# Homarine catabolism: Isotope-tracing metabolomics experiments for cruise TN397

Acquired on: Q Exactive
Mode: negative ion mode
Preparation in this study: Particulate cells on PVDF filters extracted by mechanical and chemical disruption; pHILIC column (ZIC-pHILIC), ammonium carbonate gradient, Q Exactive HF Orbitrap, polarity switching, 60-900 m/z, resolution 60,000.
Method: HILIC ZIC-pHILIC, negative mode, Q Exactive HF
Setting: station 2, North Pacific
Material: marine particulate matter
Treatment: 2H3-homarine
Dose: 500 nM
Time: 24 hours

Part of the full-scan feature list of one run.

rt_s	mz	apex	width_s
748	165.0185	1.4e5	16
748	174.0401	1.0e5	12
749	150.9373	4.9e4	14
751	61.0022	2.2e5	4
752	61.0174	4.9e5	8
752	245.1142	7.0e4	16
752	152.9703	5.8e4	75
753	120.0556	3.6e5	19
753	122.0349	3.0e5	20
753	107.0433	2.6e5	27
753	124.0505	2.3e5	14
753	94.0399	4.3e4	6
754	211.9120	4.8e4	15
755	306.0498	1.0e5	14
755	61.0271	8.8e4	12
755	156.9425	5.7e4	81
756	134.9596	1.5e5	123
757	167.0568	4.6e4	13
758	129.0183	1.2e5	19
759	115.0502	4.6e4	20
760	151.0616	5.2e4	60
761	171.0056	4.7e5	21
761	107.0356	4.7e5	6
761	88.0028	1.1e5	226
762	99.0076	7.4e4	19
763	86.0235	2.7e5	6
763	124.0505	2.1e5	19
764	231.0984	9.2e4	8
764	216.0888	7.6e4	37
764	134.0462	5.9e4	25
765	100.9845	1.4e5	136
765	167.9965	1.9e5	10
765	193.0714	8.7e4	6
766	95.9790	4.6e5	5
766	61.0363	8.5e4	12
767	61.0269	8.5e4	13
767	148.0323	5.3e4	20
768	606.0747	8.2e4	8
768	107.0370	5.3e4	5
770	95.9790	4.0e5	65
770	101.0232	3.1e5	14
771	81.0446	3.6e5	81
771	275.1250	1.3e5	10
772	95.9749	4.6e4	7
773	323.0289	1.8e5	17
773	104.0242	6.9e4	39
774	276.9885	8.1e4	9
774	191.0932	5.0e4	11
775	120.0556	4.0e5	32
775	131.0353	3.7e5	8
775	122.0349	2.9e5	18
775	133.0397	1.2e5	15
775	89.0133	1.2e5	9
775	142.0401	6.6e4	14
775	158.0715	4.4e4	17
776	91.0209	2.6e5	193
777	61.0174	5.4e5	13
777	146.0544	5.4e4	27
778	177.0398	5.2e5	11
778	99.0188	2.1e5	40
778	159.0292	1.3e5	12
778	61.0269	9.8e4	10
779	115.0057	4.3e4	17
779	164.0821	5.0e4	30
780	122.0349	2.9e5	8
780	107.0370	6.8e4	8
780	341.1090	6.6e4	14
780	204.0885	5.4e4	14
780	203.0932	4.8e4	14
780	95.9750	4.3e4	10
781	92.9588	7.3e4	160
781	183.0670	4.6e4	40
781	212.2352	4.5e4	8
782	211.9119	5.5e4	41
784	191.9750	5.5e4	11
785	92.0494	1.5e5	146
785	415.1461	1.0e5	12
787	166.0536	2.3e5	85
787	61.0044	4.5e4	7
788	123.0189	6.0e4	56
788	156.0558	5.6e4	36
789	122.0349	2.2e5	7
790	181.0135	4.7e4	15
791	231.0487	8.4e4	10
792	333.0596	8.9e4	8
792	113.0233	7.7e4	12
792	93.0002	5.0e4	15
793	61.0368	7.9e4	9
793	82.0048	5.5e4	7
793	230.0525	5.2e4	6
793	114.0549	5.0e4	16
794	131.0340	3.2e5	10
794	122.0348	2.2e5	4
796	61.0359	1.1e5	21
796	61.0051	6.7e4	9
797	61.0009	4.3e5	12
797	89.0232	2.0e5	28
798	346.0561	5.6e4	18
799	111.0552	2.0e5	6
799	122.0349	2.0e5	4
799	229.0117	4.3e4	9
801	61.0269	6.4e4	7
803	227.0575	4.4e4	6
804	322.0448	7.4e4	14
805	103.0025	4.9e5	11
805	141.0005	7.8e4	82
805	178.0615	4.8e4	13
805	225.0891	4.6e4	5
806	81.0446	3.4e5	16
806	61.0269	8.3e4	7
806	93.0195	4.8e4	13
807	115.0026	2.3e5	18
807	92.0324	7.3e4	63
807	61.0041	6.4e4	12
808	152.9855	7.6e4	9
809	132.0192	4.4e4	18
814	99.0076	4.3e4	15
815	112.0141	5.8e4	19
815	194.9054	5.1e4	27
818	173.0825	1.3e5	20
818	198.0781	1.2e5	19
818	200.0937	6.5e4	9
818	107.0369	6.3e4	30
818	225.0890	5.3e4	13
819	136.0506	4.8e5	32
819	131.0354	4.5e5	21
819	105.0447	4.5e5	37
819	82.0286	4.2e5	25
819	118.0399	3.5e5	27
819	95.0239	3.2e5	73
819	144.0557	1.7e5	15
819	120.0192	8.8e4	12
819	174.0665	7.7e4	39
819	135.0666	6.4e4	23
819	129.0295	6.4e4	28
819	191.0931	5.8e4	24
819	177.0409	5.4e4	5
819	82.9598	7.5e4	24
820	76.9902	2.8e5	106
820	61.0269	9.0e4	19
820	145.0134	5.7e4	9
820	228.0697	5.5e4	64
821	122.0349	4.6e5	33
821	76.9868	3.2e5	6
821	111.0553	3.0e5	26
821	215.0739	1.1e5	83
821	127.0502	1.1e5	10
821	214.0803	9.5e4	67
821	137.0459	7.6e4	25
821	79.0289	7.1e4	16
821	156.0558	5.7e4	21
821	169.0511	5.6e4	12
821	203.0933	5.1e4	16
821	142.0400	5.1e4	15
821	141.0296	4.9e4	14
821	158.0351	4.8e4	23
821	114.0550	4.4e4	14
823	259.0226	4.8e4	19
823	211.9119	4.5e4	26
826	162.0777	6.1e4	33
827	82.0398	5.3e5	9
827	76.9868	2.7e5	5
827	132.0193	4.6e4	14
828	81.0446	4.6e5	47
828	82.0286	4.5e5	7
828	241.0118	9.8e4	11
828	138.0299	9.2e4	58
828	193.0726	8.6e4	8
828	150.0300	8.0e4	21
828	151.0504	6.8e4	57
828	112.0393	6.7e4	41
828	116.0342	6.0e4	10
828	192.9719	5.8e4	44
828	85.0395	5.3e4	28
829	115.0057	5.2e4	33
829	126.0298	4.4e4	11
832	61.0174	3.0e5	8
832	174.0779	4.6e4	15
832	196.0624	4.4e4	10
832	61.2215	4.3e4	11
832	107.0239	2.9e5	44
832	161.0459	1.3e5	10
832	146.0543	6.2e4	35
832	94.0399	5.8e4	35
833	179.0554	3.5e5	10
834	175.0353	7.9e4	8
834	115.0137	4.8e4	19
834	154.0612	4.7e4	19
838	87.0076	1.6e5	101
841	150.9584	4.8e4	20
842	148.9610	2.3e5	60
842	112.9982	1.6e5	189
842	140.9646	1.0e5	97
843	132.9833	4.0e5	95
843	190.9743	1.1e5	64
843	210.0591	1.1e5	30
843	87.0188	8.3e4	33
843	156.9423	6.9e4	11
843	191.9750	5.3e4	41
844	75.9934	2.6e5	107
